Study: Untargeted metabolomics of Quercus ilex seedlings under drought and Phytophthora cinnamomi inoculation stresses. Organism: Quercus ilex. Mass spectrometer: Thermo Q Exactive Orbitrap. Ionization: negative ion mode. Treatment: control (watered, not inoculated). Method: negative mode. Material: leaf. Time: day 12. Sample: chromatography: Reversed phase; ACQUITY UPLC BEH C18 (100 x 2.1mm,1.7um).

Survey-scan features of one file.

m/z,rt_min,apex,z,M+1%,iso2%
91.004,6.85,4.5e6,-,-,-
495.164,6.85,3.1e6,1,24,-
585.234,6.85,2.4e6,-,-,-
543.206,6.85,2.1e6,1,27,-
459.187,6.85,1.9e6,1,22,-
581.316,6.85,1.7e6,-,-,-
591.138,6.85,1.6e6,1,34,-
475.218,6.85,1.6e6,1,21,-
641.167,6.85,1.6e6,1,27,-
577.122,6.85,1.6e6,-,-,-
631.239,6.85,1.5e6,-,-,-
625.151,6.85,1.2e6,-,-,-
494.145,6.85,1.2e6,-,-,-
603.244,6.85,1.0e6,1,38,-
522.183,6.85,9.5e5,1,33,-
485.164,6.85,9.2e5,-,-,-
540.150,6.85,9.1e5,-,-,-
467.323,6.85,9.1e5,-,-,-
165.092,6.85,5.7e5,-,-,-
599.274,6.85,5.7e5,-,-,-
112.982,6.86,2.7e6,-,-,-
569.166,6.86,1.8e6,-,-,-
551.176,6.86,1.8e6,-,-,-
619.164,6.86,6.0e5,-,-,-
431.192,6.88,3.0e6,1,20,-
489.268,6.88,3.0e6,1,24,-
641.281,6.88,1.4e6,1,39,-
567.265,6.88,1.0e6,1,31,83
443.192,6.88,9.3e5,1,33,-
587.250,6.88,6.6e5,-,-,-
551.212,6.88,6.4e5,-,-,-
617.221,6.88,6.0e5,-,-,-
463.127,6.88,5.6e5,-,-,-
571.218,6.88,5.0e5,-,-,-
429.153,6.89,3.9e6,1,22,-
367.152,6.89,2.9e6,1,18,27
503.212,6.89,2.9e6,1,24,-
395.147,6.89,2.9e6,-,-,-
331.176,6.89,2.2e6,-,-,-
483.208,6.89,1.4e6,1,30,-
547.203,6.89,1.4e6,1,29,-
499.181,6.89,1.3e6,1,37,-
671.292,6.89,9.9e5,-,-,-
422.284,6.89,9.2e5,-,-,-
583.218,6.89,8.3e5,1,41,-
465.176,6.89,7.8e5,-,-,-
394.171,6.89,7.5e5,-,-,-
513.158,6.89,6.6e5,-,-,-
435.223,6.90,5.0e6,1,19,-
419.192,6.90,2.9e6,1,24,-
645.274,6.90,2.2e6,1,36,-
537.218,6.90,1.4e6,1,29,-
551.196,6.90,5.8e5,-,-,-
555.244,6.90,5.7e5,-,-,-
569.223,6.90,5.6e5,-,-,-
413.145,6.92,3.4e6,1,22,-
579.207,6.92,2.1e6,1,35,-
473.181,6.92,1.5e6,1,28,-
713.411,6.92,1.3e6,-,-,-
481.133,6.92,1.1e6,-,-,-
535.255,6.92,8.6e5,1,32,-
379.270,6.92,8.6e5,-,-,-
579.266,6.92,8.5e5,-,-,-
241.144,6.92,6.2e5,-,-,-
507.279,6.93,3.4e6,1,29,-
605.258,6.93,2.4e6,-,-,-
495.245,6.93,2.1e6,1,26,-
639.231,6.93,2.0e6,-,-,-
547.239,6.93,1.9e6,1,25,-
543.258,6.93,1.8e6,-,-,-
583.239,6.93,1.4e6,1,34,-
541.228,6.93,1.3e6,-,-,-
595.239,6.93,1.2e6,-,-,-
625.250,6.93,1.0e6,1,32,-
515.176,6.93,8.2e5,-,-,-
535.162,6.93,7.7e5,-,-,-
601.228,6.93,7.0e5,1,43,-
609.125,6.93,6.1e5,-,-,-
637.342,6.93,5.6e5,-,-,-
477.234,6.94,4.1e6,1,25,-
481.208,6.94,3.9e6,1,26,-
585.255,6.94,3.8e6,1,32,-
595.201,6.94,1.9e6,1,29,-
495.188,6.94,1.7e6,1,22,-
281.103,6.94,1.5e6,-,-,-
531.243,6.94,1.2e6,1,33,-
571.239,6.94,1.1e6,-,-,-
563.233,6.94,1.0e6,1,32,-
529.192,6.94,9.1e5,-,-,-
585.349,6.94,6.7e5,-,-,-
497.216,6.94,6.1e5,-,-,-
503.192,6.94,5.8e5,-,-,-
545.254,6.94,5.6e5,-,-,-
549.255,6.96,4.8e6,1,25,-
475.124,6.96,2.6e6,1,25,-
433.171,6.96,2.1e6,1,23,-
535.275,6.96,1.9e6,1,33,-
489.104,6.96,1.7e6,-,-,-
585.218,6.96,9.4e5,-,-,-
405.176,6.96,9.1e5,-,-,-
